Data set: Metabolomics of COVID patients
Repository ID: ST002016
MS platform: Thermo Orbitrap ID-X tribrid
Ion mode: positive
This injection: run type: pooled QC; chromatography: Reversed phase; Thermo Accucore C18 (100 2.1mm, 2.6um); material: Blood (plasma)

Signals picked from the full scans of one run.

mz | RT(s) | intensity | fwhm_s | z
130.9651 | 670 | 1.5e5 | 12 | -
516.3062 | 670 | 1.4e5 | 4 | -
283.6583 | 671 | 2.6e5 | 5 | -
457.3500 | 671 | 2.4e5 | 4 | -
102.0094 | 672 | 8.9e5 | 3 | 1
518.3241 | 673 | 7.9e5 | 6 | 1
278.6393 | 673 | 3.6e5 | 6 | 2
169.0859 | 673 | 2.4e5 | 8 | -
345.2998 | 673 | 2.3e5 | 4 | -
367.2817 | 673 | 1.5e6 | 4 | 1
413.3239 | 673 | 6.0e5 | 7 | 1
369.2974 | 673 | 1.7e5 | 4 | -
429.2522 | 673 | 1.7e5 | 6 | -
327.2894 | 673 | 1.6e5 | 6 | -
411.7695 | 674 | 2.0e5 | 17 | -
102.0119 | 675 | 1.6e5 | 13 | -
261.6556 | 675 | 1.5e5 | 5 | -
101.0963 | 675 | 1.1e6 | 4 | -
216.9112 | 675 | 1.7e5 | 21 | -
271.6583 | 676 | 7.6e5 | 4 | -
490.2903 | 676 | 6.8e5 | 6 | 1
88.9912 | 676 | 2.7e5 | 14 | -
512.3346 | 677 | 7.8e5 | 7 | 1
568.3397 | 677 | 5.5e5 | 5 | 1
262.6365 | 677 | 3.3e5 | 6 | -
162.9914 | 677 | 1.4e5 | 39 | -
70.9806 | 677 | 1.7e6 | 5 | -
253.6313 | 677 | 1.4e6 | 6 | 2
303.6470 | 677 | 4.3e5 | 6 | 2
86.9559 | 677 | 1.5e5 | 4 | -
101.0962 | 678 | 9.6e5 | 20 | -
288.6335 | 678 | 2.2e5 | 6 | -
275.6445 | 678 | 5.4e5 | 5 | 2
183.1014 | 678 | 1.6e5 | 5 | -
283.6583 | 680 | 5.8e5 | 5 | 2
455.3341 | 680 | 4.5e5 | 5 | 1
258.6503 | 680 | 4.1e5 | 6 | 2
275.6255 | 680 | 1.8e5 | 8 | -
88.0395 | 680 | 1.8e5 | 46 | -
432.7855 | 680 | 1.6e5 | 4 | -
516.3058 | 680 | 7.8e5 | 7 | 1
566.3215 | 680 | 6.0e5 | 6 | 1
470.8010 | 680 | 4.8e5 | 5 | 2
445.7931 | 680 | 4.4e5 | 6 | 2
300.6335 | 680 | 2.6e5 | 5 | 2
462.8122 | 680 | 2.0e5 | 5 | 2
301.6311 | 680 | 1.7e5 | 4 | -
88.9528 | 681 | 4.1e5 | 24 | -
103.0068 | 681 | 2.7e5 | 15 | -
130.9652 | 681 | 2.1e5 | 15 | -
437.8043 | 681 | 1.7e5 | 5 | 2
73.0650 | 682 | 9.0e5 | 12 | -
173.5364 | 682 | 3.2e5 | 12 | -
285.1309 | 682 | 2.7e5 | 47 | -
381.1883 | 682 | 1.8e5 | 33 | -
313.2050 | 683 | 3.5e5 | 5 | -
355.1726 | 683 | 2.1e5 | 15 | -
361.2798 | 683 | 1.9e5 | 6 | -
394.7593 | 683 | 1.7e5 | 4 | -
295.1945 | 683 | 1.1e6 | 5 | 1
345.1932 | 683 | 6.2e5 | 5 | 1
343.2692 | 683 | 5.8e5 | 5 | 1
381.3129 | 683 | 2.4e5 | 2 | -
326.3054 | 683 | 1.8e5 | 4 | -
359.2104 | 683 | 1.7e5 | 4 | -
139.0754 | 683 | 1.6e5 | 7 | -
551.4347 | 683 | 1.5e5 | 4 | -
341.1998 | 684 | 1.7e6 | 5 | 1
327.2207 | 684 | 9.5e5 | 5 | -
313.1673 | 684 | 3.6e5 | 5 | 1
546.3556 | 684 | 2.4e5 | 6 | -
357.2486 | 684 | 2.0e5 | 7 | -
339.2870 | 684 | 1.9e5 | 5 | -
182.9024 | 684 | 1.6e5 | 23 | -
84.9611 | 686 | 4.9e5 | 5 | -
284.2948 | 686 | 4.3e5 | 6 | -
325.1622 | 686 | 2.8e5 | 19 | -
285.2983 | 686 | 2.1e5 | 3 | -
191.0678 | 686 | 1.8e5 | 10 | -
420.7748 | 686 | 1.7e5 | 4 | -
271.6582 | 686 | 1.0e6 | 6 | 2
288.6334 | 686 | 5.0e5 | 6 | 2
289.6310 | 686 | 2.9e5 | 6 | -
173.5351 | 686 | 2.3e5 | 14 | -
317.1207 | 686 | 1.8e5 | 29 | -
353.2361 | 686 | 1.7e5 | 3 | -
272.6567 | 686 | 1.5e5 | 5 | -
539.3131 | 687 | 8.9e5 | 6 | 2
367.2153 | 687 | 4.7e5 | 6 | -
337.2587 | 687 | 2.5e5 | 6 | -
367.1724 | 687 | 1.9e5 | 13 | -
130.0862 | 687 | 1.7e5 | 10 | -
450.8121 | 688 | 9.5e5 | 6 | 1
467.7875 | 688 | 3.6e5 | 6 | 2
339.1827 | 688 | 2.5e5 | 6 | -
104.1071 | 688 | 2.2e5 | 6 | -
519.4172 | 688 | 2.0e5 | 3 | 2
307.1517 | 688 | 1.7e5 | 21 | -
381.2823 | 688 | 7.8e5 | 5 | 1
321.2101 | 688 | 5.6e5 | 6 | 1
341.1570 | 688 | 2.4e5 | 28 | -
327.1779 | 688 | 2.3e5 | 19 | -
396.6893 | 688 | 2.1e5 | 6 | -
399.1988 | 688 | 1.8e5 | 17 | -
570.3550 | 688 | 1.6e5 | 8 | -
267.1203 | 689 | 3.6e5 | 56 | -
531.3243 | 689 | 3.3e5 | 3 | 2
97.1013 | 689 | 2.0e5 | 8 | -
439.2301 | 689 | 1.9e5 | 18 | -
439.7929 | 689 | 1.8e5 | 8 | -
504.3057 | 689 | 1.7e5 | 7 | -
395.2040 | 689 | 1.6e5 | 14 | -
425.2143 | 689 | 1.6e5 | 23 | -
299.2946 | 689 | 1.5e5 | 9 | -
451.3136 | 690 | 6.8e5 | 6 | -
428.2929 | 690 | 6.5e5 | 10 | -
637.9552 | 690 | 4.9e5 | 5 | 2
370.3000 | 690 | 4.6e5 | 9 | 2
459.8041 | 690 | 4.2e5 | 8 | -
100.0759 | 690 | 3.8e5 | 213 | -
429.2878 | 690 | 3.3e5 | 9 | -
736.5965 | 690 | 3.2e5 | 6 | 2
95.3242 | 690 | 3.0e5 | 7 | -
343.1727 | 690 | 2.3e5 | 25 | -
299.1466 | 690 | 2.2e5 | 55 | -
380.2852 | 690 | 2.0e5 | 9 | -
265.1046 | 690 | 1.8e5 | 8 | -
199.1804 | 690 | 1.8e5 | 11 | -
369.2996 | 690 | 1.6e5 | 9 | -
310.3105 | 690 | 3.8e5 | 6 | -
253.1410 | 690 | 2.6e5 | 30 | -
95.3251 | 690 | 2.5e5 | 7 | -
260.6390 | 690 | 2.5e5 | 13 | -
327.1415 | 690 | 2.0e5 | 20 | -
125.0598 | 690 | 1.7e5 | 19 | -
390.3575 | 690 | 1.5e5 | 7 | -
461.2405 | 691 | 1.1e6 | 9 | 1
267.2682 | 691 | 8.5e5 | 7 | 1
625.9548 | 691 | 4.8e5 | 6 | 2
447.2607 | 691 | 3.1e5 | 9 | -
195.0739 | 691 | 2.7e5 | 9 | -
109.1013 | 691 | 2.2e5 | 8 | -
369.1881 | 691 | 2.1e5 | 8 | -
566.4293 | 691 | 2.1e5 | 6 | 2
249.1097 | 691 | 1.9e5 | 22 | -
459.2398 | 691 | 1.8e5 | 8 | -
377.3453 | 691 | 7.9e5 | 8 | -
549.4544 | 691 | 5.9e5 | 7 | 2
169.0859 | 691 | 2.9e5 | 15 | -
323.1465 | 691 | 2.9e5 | 16 | -
131.0856 | 691 | 1.8e5 | 88 | -
283.1152 | 692 | 3.2e5 | 12 | -
339.1413 | 692 | 2.4e5 | 15 | -
387.2749 | 692 | 1.8e5 | 5 | -
429.2955 | 692 | 1.7e5 | 6 | -
413.2143 | 692 | 1.6e5 | 12 | -
434.3473 | 692 | 1.5e5 | 5 | -
102.0551 | 693 | 5.2e5 | 194 | -
251.1253 | 693 | 3.7e5 | 17 | -
439.3135 | 693 | 2.2e5 | 6 | -
84.0446 | 693 | 1.9e5 | 19 | -
147.0764 | 693 | 1.9e5 | 18 | -
337.1623 | 693 | 1.9e5 | 20 | -
309.1673 | 693 | 1.6e5 | 20 | -
455.7873 | 693 | 2.3e5 | 5 | -
184.0732 | 693 | 2.2e5 | 6 | -
347.0127 | 693 | 1.5e5 | 5 | -
508.3395 | 694 | 4.1e5 | 5 | 1
259.6581 | 694 | 3.5e5 | 7 | -
309.1309 | 694 | 2.6e5 | 16 | -
295.1153 | 694 | 2.2e5 | 12 | -
86.0602 | 694 | 1.5e5 | 28 | -
446.8009 | 694 | 1.7e6 | 5 | 2
438.8121 | 694 | 4.6e5 | 5 | -
268.6634 | 695 | 3.4e5 | 9 | -
183.1015 | 695 | 1.8e5 | 17 | -
163.0389 | 695 | 1.6e5 | 10 | -
391.2840 | 696 | 1.5e6 | 6 | 1
450.3575 | 696 | 1.1e6 | 6 | 1
73.0650 | 696 | 9.5e5 | 4 | -
357.1883 | 696 | 1.8e5 | 24 | -
70.9806 | 697 | 1.7e6 | 5 | -
546.3553 | 697 | 9.9e5 | 7 | 1
280.6549 | 697 | 8.7e5 | 6 | 2
132.9028 | 697 | 2.2e5 | 13 | -
393.2975 | 697 | 2.1e5 | 6 | -
284.6661 | 697 | 1.6e5 | 6 | -
240.0995 | 697 | 1.5e5 | 10 | -
120.1020 | 697 | 1.0e6 | 32 | -
292.6549 | 697 | 5.6e5 | 7 | 2
371.3155 | 697 | 1.6e5 | 4 | -
205.0819 | 698 | 3.5e5 | 45 | -
411.7695 | 698 | 2.1e5 | 8 | -
346.0093 | 699 | 1.1e6 | 39 | -
102.0093 | 699 | 9.2e5 | 14 | -
367.9911 | 699 | 3.0e5 | 13 | -
169.0859 | 699 | 2.4e5 | 13 | -
144.9921 | 699 | 2.0e5 | 10 | -
390.0745 | 699 | 1.5e5 | 13 | -
216.9112 | 700 | 1.9e5 | 10 | -
70.9807 | 700 | 1.6e6 | 4 | -
332.0302 | 700 | 1.5e5 | 56 | -
149.0121 | 701 | 1.3e6 | 38 | -
116.9482 | 701 | 9.6e5 | 16 | -
258.9948 | 701 | 3.9e5 | 11 | -
232.9855 | 701 | 3.3e5 | 9 | -
291.0211 | 701 | 1.6e5 | 11 | -
307.1687 | 702 | 6.1e5 | 13 | 1
409.2925 | 702 | 1.9e5 | 7 | -
116.9883 | 702 | 1.5e5 | 7 | -
101.0963 | 702 | 9.7e5 | 5 | -
84.9611 | 702 | 3.5e5 | 7 | -
336.3263 | 702 | 2.7e5 | 7 | 1
73.0650 | 703 | 9.6e5 | 11 | -
301.6344 | 704 | 1.5e5 | 3 | -
70.9806 | 705 | 1.2e6 | 10 | -
370.2565 | 705 | 2.0e5 | 7 | -
446.8010 | 705 | 2.0e5 | 4 | 2
277.1350 | 705 | 5.6e5 | 10 | -
283.6600 | 705 | 4.0e5 | 6 | -
309.6232 | 705 | 3.3e5 | 8 | -
297.6632 | 705 | 2.1e5 | 5 | -
432.7946 | 705 | 1.9e5 | 15 | -
286.1403 | 705 | 1.7e5 | 11 | -
104.1071 | 706 | 4.1e5 | 12 | -
269.6433 | 706 | 4.1e5 | 10 | 2
402.7746 | 706 | 2.0e5 | 4 | -
439.8022 | 706 | 1.7e5 | 9 | -
277.6687 | 706 | 9.1e5 | 10 | 2
478.3287 | 706 | 2.2e5 | 9 | -
326.6966 | 706 | 1.5e5 | 9 | -
268.6634 | 707 | 1.6e6 | 10 | -
260.1593 | 707 | 4.5e5 | 12 | -
269.6621 | 707 | 2.4e5 | 10 | -
173.5365 | 707 | 2.3e5 | 6 | -
260.6567 | 707 | 2.2e5 | 9 | -
524.2994 | 708 | 8.2e5 | 7 | 2
277.6310 | 708 | 7.0e5 | 9 | 2
285.6386 | 708 | 6.5e5 | 9 | -
285.6753 | 708 | 3.1e5 | 9 | -
580.2919 | 708 | 2.7e5 | 7 | -
294.6440 | 708 | 2.2e5 | 7 | -
124.0861 | 708 | 1.9e5 | 7 | -
564.3145 | 708 | 1.8e5 | 6 | -
275.6332 | 708 | 5.2e5 | 9 | 2
124.0846 | 708 | 2.5e5 | 7 | -
516.6460 | 708 | 1.5e5 | 5 | -
276.6333 | 709 | 1.7e6 | 10 | -
259.6580 | 709 | 1.6e6 | 10 | -
276.6699 | 709 | 3.1e5 | 6 | -
384.6893 | 709 | 2.4e5 | 10 | -
520.8334 | 709 | 3.0e5 | 7 | 2
286.6363 | 709 | 2.9e5 | 7 | 2
534.2954 | 709 | 2.3e5 | 10 | -
523.3001 | 709 | 1.5e5 | 7 | -
269.1647 | 710 | 5.2e5 | 9 | 2
278.6674 | 710 | 1.5e5 | 10 | -
544.3373 | 710 | 1.4e6 | 9 | -
101.0962 | 710 | 9.9e5 | 4 | -
173.5354 | 710 | 3.0e5 | 8 | -
526.3039 | 710 | 2.2e5 | 10 | -
273.6648 | 710 | 2.1e5 | 6 | -
301.6343 | 710 | 1.9e5 | 11 | -
528.3207 | 711 | 1.0e6 | 7 | 2
102.0094 | 711 | 7.6e5 | 2 | -
281.6713 | 711 | 2.7e5 | 8 | -
290.6390 | 711 | 1.8e5 | 8 | -
73.0650 | 712 | 9.1e5 | 5 | 1
289.6601 | 712 | 4.0e5 | 8 | -
101.0962 | 712 | 9.7e5 | 5 | -
537.3075 | 712 | 2.5e5 | 6 | 2
183.1015 | 712 | 1.6e5 | 15 | -
545.3406 | 713 | 4.5e5 | 8 | -
289.6412 | 713 | 4.4e5 | 8 | 2
282.1726 | 713 | 1.5e5 | 6 | -
272.6660 | 713 | 9.0e5 | 9 | 2
395.3131 | 713 | 1.8e5 | 6 | -
120.1020 | 714 | 1.1e6 | 4 | -
70.9806 | 715 | 1.0e6 | 5 | -
188.0747 | 716 | 2.0e5 | 3 | -
145.0972 | 716 | 1.7e5 | 19 | -
395.2951 | 716 | 1.7e5 | 17 | -
73.0650 | 716 | 9.1e5 | 5 | 1
101.0962 | 718 | 1.2e6 | 5 | -
102.0093 | 718 | 1.0e6 | 8 | -
116.9482 | 719 | 1.1e6 | 15 | -
73.0650 | 719 | 9.3e5 | 9 | -
169.0859 | 719 | 2.9e5 | 7 | -
259.6494 | 719 | 1.6e5 | 8 | -
103.0061 | 721 | 1.2e6 | 7 | -
106.9639 | 721 | 1.2e6 | 22 | -
480.3448 | 721 | 6.6e5 | 9 | -
70.9806 | 723 | 1.1e6 | 5 | -
283.2633 | 723 | 1.5e5 | 29 | -
101.0962 | 723 | 1.0e6 | 3 | 1
390.0745 | 723 | 2.5e5 | 12 | -
201.0870 | 723 | 2.5e5 | 139 | -
481.3482 | 723 | 1.9e5 | 8 | -
120.1020 | 724 | 1.4e6 | 11 | -
103.0061 | 724 | 1.2e6 | 4 | -
371.1011 | 724 | 2.0e5 | 26 | -
324.3263 | 724 | 1.5e5 | 5 | -
297.1310 | 725 | 2.9e5 | 133 | -
183.1014 | 725 | 1.9e5 | 6 | -
143.9590 | 725 | 1.9e5 | 24 | -
229.1409 | 725 | 1.6e5 | 36 | -
409.7826 | 726 | 2.6e5 | 6 | -
237.0793 | 726 | 1.1e6 | 29 | -
232.9855 | 726 | 6.1e5 | 111 | -
355.2519 | 726 | 3.8e5 | 7 | 1
75.0443 | 726 | 3.0e5 | 65 | -
327.1780 | 726 | 2.6e5 | 87 | -
293.1361 | 726 | 2.3e5 | 41 | -
295.1153 | 726 | 2.2e5 | 92 | -
385.2798 | 726 | 1.8e5 | 6 | -
308.9938 | 726 | 1.6e5 | 32 | -
371.3005 | 727 | 6.6e5 | 7 | 1
373.2245 | 727 | 4.4e5 | 6 | 1
253.1410 | 727 | 3.3e5 | 129 | -
325.1623 | 727 | 3.0e5 | 101 | -
354.3366 | 727 | 2.5e5 | 6 | -
389.3111 | 727 | 2.0e5 | 6 | -
343.1937 | 727 | 1.5e5 | 4 | -
369.2311 | 728 | 8.9e5 | 6 | 1
323.2258 | 728 | 6.0e5 | 6 | 1
138.9517 | 728 | 2.7e5 | 133 | -
269.1360 | 728 | 2.6e5 | 118 | -
158.0964 | 728 | 2.0e5 | 30 | -
341.2363 | 728 | 1.8e5 | 5 | -
337.2351 | 728 | 1.5e5 | 39 | -
269.0996 | 728 | 1.5e5 | 27 | -
120.1020 | 728 | 1.5e6 | 4 | -
283.1153 | 728 | 3.2e5 | 127 | -
341.1985 | 728 | 2.7e5 | 7 | -
510.3554 | 729 | 8.3e5 | 10 | 1
122.0965 | 729 | 4.3e5 | 136 | -
185.1148 | 729 | 3.6e5 | 133 | -
281.1361 | 729 | 2.7e5 | 127 | -
241.1046 | 729 | 2.0e5 | 27 | -
70.9806 | 729 | 1.1e6 | 6 | -
274.6548 | 729 | 1.5e5 | 9 | -
239.0890 | 730 | 2.8e5 | 134 | -
309.1310 | 730 | 2.1e5 | 46 | -
353.1570 | 730 | 1.5e5 | 81 | -
245.0507 | 731 | 1.5e5 | 19 | -
211.0941 | 731 | 5.4e5 | 134 | -
422.2940 | 731 | 4.0e5 | 4 | 1
285.1310 | 731 | 3.0e5 | 133 | -
238.0789 | 731 | 2.1e5 | 21 | -
283.1517 | 731 | 2.0e5 | 37 | -
237.1461 | 731 | 1.9e5 | 36 | -
376.2973 | 731 | 1.7e5 | 4 | -
355.1727 | 731 | 1.7e5 | 52 | -
397.1833 | 731 | 1.6e5 | 46 | -
213.1097 | 731 | 1.5e5 | 16 | -
120.1019 | 732 | 1.4e6 | 2 | -
116.9482 | 732 | 9.6e5 | 6 | -
295.1517 | 732 | 3.3e5 | 134 | -
121.9873 | 732 | 3.2e5 | 137 | -
397.4152 | 732 | 2.8e5 | 6 | 1
323.1466 | 732 | 2.7e5 | 25 | -
406.3165 | 732 | 2.4e5 | 4 | -
357.1884 | 732 | 1.9e5 | 80 | -
675.6756 | 732 | 1.6e5 | 3 | -
445.1199 | 732 | 1.5e5 | 26 | -
420.3189 | 733 | 3.4e5 | 12 | -
565.5667 | 733 | 1.5e5 | 11 | -
106.9639 | 734 | 1.0e6 | 7 | -
387.3467 | 734 | 2.8e5 | 5 | -
401.3413 | 734 | 2.4e5 | 6 | -
390.5749 | 734 | 1.6e5 | 14 | -
441.2974 | 735 | 1.4e6 | 16 | 1
88.9534 | 735 | 4.4e5 | 74 | -
419.3155 | 736 | 9.8e5 | 15 | -
478.3890 | 736 | 7.5e5 | 16 | 1
291.0122 | 736 | 1.7e5 | 20 | -
339.1778 | 736 | 1.5e5 | 66 | -
120.1020 | 736 | 1.5e6 | 11 | 1
223.0941 | 736 | 4.1e5 | 32 | -
312.3262 | 736 | 1.8e5 | 10 | -
116.9482 | 737 | 1.1e6 | 21 | -
129.1023 | 737 | 4.5e5 | 132 | -
137.0961 | 737 | 1.8e5 | 56 | -
381.2974 | 738 | 1.0e6 | 49 | -
118.9638 | 738 | 8.3e5 | 49 | -
382.0861 | 738 | 2.4e5 | 5 | 2
86.9929 | 739 | 2.0e5 | 33 | -
88.9686 | 739 | 1.6e5 | 62 | -
136.9541 | 740 | 1.4e6 | 10 | -
169.0859 | 740 | 3.0e5 | 125 | -
105.0398 | 741 | 9.0e5 | 27 | -
168.9803 | 741 | 6.2e5 | 156 | -
73.0137 | 741 | 5.8e5 | 133 | -
257.0744 | 741 | 4.3e5 | 63 | -
74.0966 | 741 | 3.8e5 | 141 | -
260.6573 | 741 | 3.5e5 | 5 | -
382.3008 | 741 | 2.7e5 | 33 | -
508.3761 | 742 | 3.9e5 | 9 | -
191.0678 | 742 | 2.1e5 | 128 | -
309.1675 | 742 | 1.7e5 | 12 | -
